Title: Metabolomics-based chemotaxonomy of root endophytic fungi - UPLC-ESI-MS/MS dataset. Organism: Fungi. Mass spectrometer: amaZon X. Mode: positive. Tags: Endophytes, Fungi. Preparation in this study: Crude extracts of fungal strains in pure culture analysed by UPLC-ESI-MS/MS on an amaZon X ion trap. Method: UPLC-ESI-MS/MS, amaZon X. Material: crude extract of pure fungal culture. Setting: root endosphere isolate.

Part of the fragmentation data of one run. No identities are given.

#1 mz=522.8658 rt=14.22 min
221.0971 = 100
270.3163 = 89
298.3410 = 97
299.3187 = 31
336.1036 = 9
351.0777 = 27
395.0279 = 8
435.2773 = 8
440.9280 = 7
463.2075 = 8
464.2247 = 9
465.8689 = 8
479.1172 = 13
494.3036 = 8
503.4042 = 22
504.3373 = 15
505.2327 = 23
506.2429 = 16

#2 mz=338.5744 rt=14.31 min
109.1332 = 6
111.1315 = 5
121.1272 = 5
135.1325 = 10
149.1501 = 10
151.1969 = 5
163.1787 = 7
170.1700 = 5
177.1927 = 8
191.1889 = 6
219.2262 = 6
247.1972 = 5
254.2964 = 5
268.2543 = 6
303.2996 = 93
304.3030 = 19
321.3101 = 100
322.2989 = 21

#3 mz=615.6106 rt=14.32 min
267.0673 = 3
285.0770 = 10
286.1268 = 2
353.2782 = 9
356.9779 = 3
465.2984 = 3
571.3466 = 100
572.3445 = 36
573.3894 = 7
587.4182 = 3
597.3062 = 22
598.3094 = 7

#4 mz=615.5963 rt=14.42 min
267.0746 = 4
285.1177 = 7
353.2534 = 4
465.2780 = 7
517.3142 = 2
571.3615 = 100
572.3312 = 40
573.3467 = 8
587.3713 = 2
597.3072 = 22
598.2867 = 6

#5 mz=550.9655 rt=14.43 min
296.2672 = 4
298.3652 = 100
299.3155 = 17
313.1406 = 3
407.1804 = 3
477.1467 = 2
506.4254 = 2

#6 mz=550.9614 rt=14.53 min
223.0264 = 6
227.2248 = 8
271.1197 = 7
290.9052 = 7
298.3224 = 100
299.2991 = 22
313.2383 = 16
342.1620 = 7
343.2159 = 11
379.2471 = 9
381.2113 = 17
381.3584 = 8
393.1672 = 13
426.1212 = 9
437.3489 = 7
461.2682 = 17
533.4427 = 13
549.2175 = 15

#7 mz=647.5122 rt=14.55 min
263.0874 = 3
291.1120 = 4
336.1058 = 3
361.2322 = 3
419.1757 = 11
513.3224 = 10
527.3568 = 4
528.3884 = 3
537.2546 = 4
591.2811 = 3
593.2542 = 6
600.4265 = 3
601.4683 = 3
628.3310 = 4
629.3936 = 4
630.3235 = 3
631.9926 = 3
645.4264 = 100

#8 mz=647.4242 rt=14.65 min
223.0676 = 4
317.1280 = 3
333.1830 = 4
351.1331 = 5
441.2986 = 3
489.2908 = 3
527.3065 = 12
528.3459 = 7
567.3682 = 3
591.2900 = 3
601.4061 = 6
613.3433 = 3
627.4212 = 5
628.4900 = 4
629.3277 = 4
630.4124 = 3
644.8826 = 4
645.4282 = 100

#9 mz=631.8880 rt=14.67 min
207.0756 = 100
208.1249 = 10
221.1354 = 3
223.0854 = 36
224.0477 = 3
317.1414 = 5
319.1252 = 9
335.1696 = 44
335.9035 = 3
336.1698 = 15
337.2263 = 9
338.2354 = 6
377.2729 = 3
403.9949 = 3
404.2466 = 4
433.2473 = 8
447.3494 = 5
587.3118 = 4

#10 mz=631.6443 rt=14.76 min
207.0811 = 100
208.0536 = 9
209.0896 = 3
221.2038 = 3
223.0818 = 13
317.1635 = 3
319.2232 = 6
321.1891 = 3
335.1482 = 48
336.1508 = 12
337.1690 = 7
404.0798 = 4
404.8743 = 3
433.3208 = 6
434.2229 = 4
434.4486 = 2
435.9281 = 2
447.2878 = 4

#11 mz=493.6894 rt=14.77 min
176.0219 = 6
270.2206 = 11
291.0612 = 7
298.3292 = 9
323.2093 = 8
324.1466 = 7
365.2094 = 8
367.2723 = 6
375.3029 = 7
379.2511 = 100
380.2250 = 8
381.2585 = 73
382.2746 = 21
447.2807 = 19
472.7668 = 6
473.3964 = 14
475.3776 = 13
491.4222 = 9

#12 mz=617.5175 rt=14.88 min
285.1314 = 3
287.1458 = 100
288.1177 = 12
289.1122 = 3
353.2553 = 53
354.2169 = 9
517.2899 = 41
518.2945 = 15
519.3131 = 3
599.3845 = 3

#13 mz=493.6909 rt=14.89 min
183.0782 = 2
254.2429 = 4
291.1121 = 7
349.2134 = 6
350.2214 = 3
379.2468 = 48
380.3055 = 10
381.2758 = 100
382.2990 = 20
412.1962 = 3
433.2199 = 4
472.1760 = 3
473.1498 = 7
475.5043 = 3
487.2234 = 6
488.3579 = 5
489.3865 = 9
491.2444 = 3

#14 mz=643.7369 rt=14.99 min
269.1390 = 4
295.0667 = 3
313.1217 = 8
353.2361 = 7
589.3351 = 2
599.3914 = 100
600.3768 = 38
601.3906 = 8
625.2913 = 23
626.3499 = 10
627.3395 = 3

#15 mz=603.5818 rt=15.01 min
177.0368 = 6
193.0360 = 4
217.1316 = 5
221.0552 = 14
222.1049 = 4
247.1505 = 10
249.1357 = 5
273.1232 = 19
291.0788 = 100
292.1103 = 17
313.1003 = 8
347.1282 = 4
349.1259 = 4
365.1677 = 5
515.2667 = 7
559.2008 = 17
560.2329 = 4
585.0819 = 5

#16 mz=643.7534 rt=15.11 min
269.0669 = 2
295.0546 = 4
313.0958 = 7
333.1658 = 3
353.2222 = 4
599.3526 = 100
600.3570 = 37
601.3649 = 7
625.3758 = 20
626.3409 = 6

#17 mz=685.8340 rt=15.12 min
275.9437 = 17
335.0843 = 22
401.2093 = 20
476.2406 = 22
493.3065 = 33
534.8349 = 30
570.5532 = 61
587.8967 = 20
612.4594 = 25
613.2405 = 23
629.2827 = 27
640.1489 = 30
643.3041 = 18
662.2717 = 20
669.3472 = 69
681.3313 = 100
682.0845 = 65
682.4247 = 19

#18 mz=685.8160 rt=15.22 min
429.3032 = 14
441.2094 = 36
493.7418 = 100
497.1430 = 7
544.6155 = 82
665.2719 = 60

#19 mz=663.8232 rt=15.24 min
495.2581 = 16
496.2829 = 6
551.2609 = 63
552.2800 = 23
553.2610 = 5
607.3258 = 100
608.2795 = 38
609.2782 = 8

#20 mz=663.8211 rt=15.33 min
495.2377 = 14
496.2443 = 4
551.3070 = 56
552.3052 = 21
553.3173 = 8
607.3125 = 100
608.2896 = 36
609.2664 = 6

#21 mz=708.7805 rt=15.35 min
551.2645 = 2
607.3187 = 26
608.3120 = 10
663.3932 = 100
664.3314 = 41
665.3406 = 5
706.6991 = 2
707.0754 = 2

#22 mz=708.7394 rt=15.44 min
607.3480 = 23
608.3471 = 8
663.3931 = 100
664.3002 = 34
665.3685 = 3
706.7646 = 8
707.0589 = 6

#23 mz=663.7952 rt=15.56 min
495.2398 = 15
496.2507 = 6
551.2996 = 64
552.2762 = 21
553.2557 = 4
607.3275 = 100
608.2704 = 36
609.3073 = 10

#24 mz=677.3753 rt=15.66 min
272.8150 = 25
359.0858 = 29
389.2567 = 24
409.2137 = 23
434.8655 = 27
454.5217 = 21
477.2131 = 23
490.6789 = 21
495.3304 = 27
496.2828 = 32
505.2365 = 21
532.3342 = 25
640.4875 = 25
658.7280 = 43
667.8969 = 47
669.2411 = 22
674.8976 = 38
675.3937 = 100

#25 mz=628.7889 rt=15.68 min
404.0708 = 4
516.2506 = 21
517.1705 = 5
573.3100 = 100
574.3407 = 30

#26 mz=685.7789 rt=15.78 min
389.1159 = 32
401.8773 = 45
461.8406 = 82
524.1780 = 24
553.2095 = 32
555.3345 = 46
597.4202 = 29
613.7405 = 36
625.7408 = 38
663.1288 = 27
663.9471 = 64
669.8130 = 29
670.8770 = 38
679.3014 = 36
680.6789 = 100
680.8754 = 44
681.1688 = 51
681.6804 = 31

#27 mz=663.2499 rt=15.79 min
495.2835 = 13
496.2196 = 6
549.3899 = 3
551.2582 = 67
552.2677 = 25
607.2979 = 100
608.3213 = 38
633.2969 = 2
655.6339 = 2
659.5218 = 2

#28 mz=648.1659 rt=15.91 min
287.1235 = 55
288.1715 = 73
321.8346 = 33
371.1639 = 29
382.3085 = 46
389.2208 = 58
439.2732 = 31
447.1924 = 33
460.6796 = 37
546.2556 = 53
563.4166 = 93
603.4186 = 42
611.2407 = 42
612.8474 = 60
621.2705 = 36
639.8029 = 33
640.6100 = 100
640.9309 = 40

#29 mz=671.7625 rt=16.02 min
269.1447 = 5
295.0543 = 4
313.0972 = 9
314.1128 = 3
381.2903 = 6
382.3147 = 4
627.3846 = 100
628.3951 = 51
629.3912 = 5
653.3842 = 20
654.3622 = 10
655.3170 = 3

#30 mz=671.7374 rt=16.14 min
269.1432 = 5
295.0918 = 3
313.1287 = 18
381.2881 = 6
477.2670 = 3
625.3799 = 10
626.3228 = 4
626.5409 = 3
627.3876 = 100
628.4264 = 45
629.3796 = 13
652.4023 = 4
653.3978 = 23
654.3864 = 7
655.4614 = 3
666.4356 = 4
669.4229 = 11
669.8322 = 3

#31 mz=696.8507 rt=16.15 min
361.1525 = 23
413.8658 = 22
429.3596 = 24
444.3291 = 29
524.4056 = 27
540.3375 = 39
575.3031 = 24
583.1592 = 30
595.3344 = 37
639.3546 = 23
668.2430 = 29
669.8345 = 32
675.3967 = 24
679.3857 = 53
689.4604 = 76
691.6595 = 77
694.4089 = 100
695.1243 = 28

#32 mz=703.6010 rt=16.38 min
263.1061 = 9
330.7099 = 4
336.9661 = 4
403.4816 = 4
419.1271 = 89
420.1853 = 25
492.9922 = 4
505.0232 = 4
569.2842 = 100
570.3650 = 32
695.8588 = 4
696.5866 = 5
697.4161 = 4
699.3926 = 12
700.8981 = 7
701.4010 = 58
701.7545 = 35
702.0799 = 28

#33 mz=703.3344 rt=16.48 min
419.1691 = 5
532.3352 = 2
569.3208 = 4
700.5630 = 3
701.4642 = 100
701.7749 = 53

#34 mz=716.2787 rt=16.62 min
423.2742 = 58
433.3670 = 47
447.2591 = 48
450.8968 = 60
473.3331 = 74
527.1783 = 54
539.2870 = 100
553.3057 = 49
575.1781 = 56
608.9910 = 52
620.0223 = 68
633.9909 = 47
667.2788 = 64
686.7083 = 46
699.5842 = 54
709.5115 = 71
710.9621 = 61
713.9711 = 59

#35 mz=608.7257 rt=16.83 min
180.1466 = 29
327.1466 = 20
338.0844 = 33
345.0853 = 66
381.1822 = 26
387.0844 = 25
392.1155 = 43
433.0528 = 24
437.3029 = 22
469.1783 = 100
525.2723 = 21
541.2720 = 61
541.5009 = 22
552.3055 = 44
575.5821 = 25
589.4672 = 40
594.4905 = 47
606.6802 = 25

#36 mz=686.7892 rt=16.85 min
331.2396 = 8
379.3344 = 10
381.2407 = 11
389.2283 = 13
441.2093 = 10
466.2092 = 9
516.2723 = 13
553.3260 = 12
553.8357 = 9
561.3148 = 13
586.3455 = 100
587.1112 = 27
587.3712 = 24
621.3542 = 9
661.7254 = 14
678.8973 = 10
684.2896 = 14
684.8972 = 10

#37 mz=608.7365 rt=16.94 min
339.1385 = 22
355.0100 = 100
376.2923 = 31
403.1781 = 23
409.2807 = 21
417.3344 = 18
497.1780 = 22
524.5720 = 18
535.1594 = 22
551.2974 = 40
552.1955 = 22
553.4281 = 27
562.2468 = 21
589.1808 = 41
589.5590 = 21
590.4249 = 86
590.9023 = 17
591.3732 = 20

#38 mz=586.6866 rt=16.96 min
474.2625 = 55
475.3084 = 23
476.1926 = 3
530.2920 = 100
531.3080 = 36
532.2394 = 4

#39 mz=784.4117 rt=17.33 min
380.3055 = 35
459.2232 = 41
603.4419 = 36
703.1790 = 34
704.2723 = 33
761.7581 = 36
766.4033 = 51
775.2289 = 76
775.9192 = 92
776.1793 = 45
776.4566 = 36
776.9437 = 48
777.1594 = 52
778.4913 = 46
779.1420 = 38
779.4983 = 75
779.7815 = 100
780.1509 = 82

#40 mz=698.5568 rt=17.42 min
233.0925 = 42
380.2100 = 68
389.2748 = 47
409.2476 = 52
437.2360 = 64
447.2959 = 100
467.2873 = 62
496.3529 = 54
545.3572 = 71
553.3065 = 41
603.3402 = 43
611.7806 = 42
621.3073 = 50
679.4304 = 81
680.6613 = 41
695.4535 = 68
695.8362 = 54
696.6505 = 42

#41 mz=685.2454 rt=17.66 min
290.7837 = 28
355.0415 = 25
429.0161 = 100
430.0795 = 80
431.1074 = 30
641.3669 = 25
645.9825 = 45
666.5351 = 41
666.9620 = 37
667.5126 = 26
668.8017 = 26
671.3168 = 30
671.8516 = 64
672.3590 = 27
674.0897 = 26
674.5084 = 32
674.8672 = 38
683.5020 = 68

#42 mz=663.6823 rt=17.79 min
495.2520 = 15
496.2325 = 4
523.5111 = 4
549.2421 = 3
551.2823 = 58
552.2875 = 21
553.3297 = 3
607.3324 = 100
608.3207 = 35
609.2850 = 4
661.4780 = 5

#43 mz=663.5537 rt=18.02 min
495.2512 = 13
496.2669 = 3
551.2676 = 64
552.2543 = 22
607.3262 = 100
608.2549 = 35
609.2302 = 2
647.2890 = 3

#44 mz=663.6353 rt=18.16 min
495.2739 = 13
496.2737 = 7
549.2779 = 2
551.2892 = 60
552.2621 = 25
553.2340 = 4
607.3088 = 100
608.2548 = 41
609.2511 = 5
647.3102 = 7
648.3178 = 3

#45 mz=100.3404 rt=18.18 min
100.1146 = 100

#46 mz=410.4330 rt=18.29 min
162.1177 = 22
190.0710 = 70
191.0501 = 4
244.9789 = 4
283.1493 = 100
284.1265 = 11
287.9714 = 4
289.0694 = 24
346.9346 = 3
348.0343 = 4
367.9151 = 4
382.9554 = 18
384.0588 = 5
384.2982 = 5
386.9247 = 4
387.3178 = 6
387.7715 = 7
388.4496 = 4

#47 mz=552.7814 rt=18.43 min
359.8735 = 9
361.8985 = 100
362.8746 = 17
455.2842 = 11
471.6660 = 16
473.4791 = 8
474.7079 = 9
491.2381 = 11
491.5291 = 14
491.9949 = 13
492.2710 = 8
492.5549 = 9
493.3742 = 13
493.9506 = 12
522.5291 = 8
523.0905 = 14
523.6204 = 14
523.8723 = 9

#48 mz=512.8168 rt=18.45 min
435.2519 = 48
455.1724 = 51
471.6811 = 51
484.6763 = 88
485.3022 = 61
487.3399 = 62
489.7950 = 64
490.2513 = 53
490.7409 = 100
491.1517 = 60
491.9500 = 70
492.4657 = 61
492.6832 = 62
493.0444 = 56
493.7675 = 49
505.0925 = 45
507.2831 = 58
511.2779 = 46

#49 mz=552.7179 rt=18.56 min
359.8861 = 19
361.8716 = 100
362.8120 = 9
472.5118 = 9
489.7124 = 12
490.4261 = 10
491.0595 = 17
491.5974 = 21
492.0210 = 8
492.3159 = 11
492.9213 = 23
493.4268 = 10
493.7280 = 9
494.0585 = 9
494.4307 = 12
522.5474 = 10
523.1935 = 16
523.5978 = 16

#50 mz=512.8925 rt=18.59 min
385.0061 = 54
435.2123 = 81
437.1744 = 77
455.1873 = 80
483.0694 = 58
484.6631 = 53
487.7547 = 69
488.9222 = 54
489.5597 = 59
489.8849 = 59
490.9147 = 93
491.4092 = 55
491.8432 = 79
492.2450 = 70
492.6842 = 100
493.2704 = 47
494.1687 = 70
495.9255 = 48

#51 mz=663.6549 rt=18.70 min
495.2267 = 9
496.2631 = 4
551.2802 = 56
552.2158 = 15
553.2916 = 5
607.2970 = 100
608.2650 = 29
609.2946 = 4
647.3197 = 10
648.3323 = 5

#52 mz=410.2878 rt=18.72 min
162.0799 = 27
190.0480 = 70
191.0597 = 8
283.1933 = 100
284.1510 = 18
287.0824 = 4
289.0784 = 28
336.0784 = 4
346.9327 = 7
347.9685 = 8
382.9492 = 12
383.4243 = 5
383.9041 = 9
385.6813 = 5
387.7591 = 5
388.1397 = 5
388.8022 = 7
390.9945 = 5

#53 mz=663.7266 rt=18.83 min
495.2156 = 9
495.3588 = 2
496.2393 = 6
551.2886 = 67
552.2850 = 22
553.2833 = 5
607.3046 = 100
607.7319 = 3
608.2737 = 30
609.2616 = 6
617.4478 = 2
647.3294 = 12
648.3251 = 6
649.3606 = 2

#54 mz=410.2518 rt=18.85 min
134.0882 = 11
162.1105 = 29
163.1705 = 7
190.0369 = 69
191.0845 = 9
283.1573 = 100
284.1291 = 12
289.0219 = 24
347.0212 = 4
347.9890 = 6
382.9797 = 16
384.0971 = 5
384.6804 = 4
387.3169 = 5
387.9650 = 5
388.8804 = 5
389.2269 = 6
390.0931 = 5

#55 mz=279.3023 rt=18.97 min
145.1045 = 22
152.0338 = 23
153.0202 = 42
180.0177 = 77
181.9691 = 21
205.0845 = 21
219.0272 = 100
220.0316 = 35
224.0633 = 19
235.0603 = 19
243.1689 = 20
245.2622 = 20
254.8320 = 28
259.8072 = 30
260.9078 = 30
264.9745 = 40
275.9543 = 33
277.7268 = 20

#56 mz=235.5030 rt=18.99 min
144.9029 = 22
152.0712 = 23
172.8970 = 19
175.1373 = 21
176.1335 = 33
188.9405 = 25
189.9664 = 55
191.0757 = 99
193.0576 = 34
193.9352 = 36
203.8749 = 20
207.0814 = 100
208.2054 = 30
213.8286 = 26
215.9063 = 26
217.1380 = 48
219.0224 = 23
220.0774 = 19

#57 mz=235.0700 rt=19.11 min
106.9595 = 22
134.9283 = 23
148.1155 = 35
149.0657 = 23
156.9974 = 30
158.9906 = 24
163.1153 = 28
175.1505 = 33
191.0677 = 100
193.1506 = 28
203.0013 = 21
205.0155 = 33
207.0639 = 82
208.0840 = 20
216.9618 = 37
218.1163 = 21
220.0162 = 54
221.1463 = 22

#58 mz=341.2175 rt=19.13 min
107.1145 = 26
111.1384 = 23
117.1360 = 23
123.0785 = 100
137.0678 = 22
165.1301 = 40
191.0532 = 21
213.8971 = 22
243.0537 = 44
247.2102 = 49
266.3135 = 27
267.1470 = 56
268.0356 = 39
285.1949 = 41
306.2073 = 34
316.8717 = 30
317.1189 = 50
320.1156 = 42

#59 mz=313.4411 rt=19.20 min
103.0486 = 35
109.1040 = 43
123.1363 = 38
135.1247 = 51
137.0879 = 61
139.0839 = 18
150.0529 = 23
163.1159 = 19
165.0529 = 16
187.0772 = 22
221.2407 = 22
225.1784 = 17
233.0726 = 29
239.0948 = 100
257.1914 = 96
268.2407 = 16
288.7096 = 22
295.9379 = 47

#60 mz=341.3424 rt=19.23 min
103.0219 = 27
107.0844 = 31
109.1028 = 100
137.0509 = 22
145.1098 = 30
187.2402 = 27
191.1780 = 28
227.0223 = 20
266.2182 = 35
266.8682 = 23
267.0755 = 28
285.1278 = 60
286.1666 = 20
294.8354 = 22
298.2718 = 19
299.0531 = 21
322.2222 = 27
323.8098 = 20

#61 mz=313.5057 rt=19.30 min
109.1093 = 88
111.0527 = 17
121.1151 = 25
123.1355 = 100
135.0443 = 21
144.9024 = 43
151.1799 = 27
163.1553 = 19
174.9908 = 28
219.1979 = 23
239.2546 = 56
257.2869 = 53
258.1994 = 43
266.0859 = 27
267.9585 = 15
293.8987 = 13
295.1599 = 48
301.2727 = 25

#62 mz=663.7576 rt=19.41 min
495.2820 = 17
496.3204 = 5
551.2682 = 48
551.6664 = 2
552.2415 = 26
553.2920 = 4
607.3505 = 100
607.8802 = 4
608.3036 = 38
609.3221 = 7
647.3092 = 6
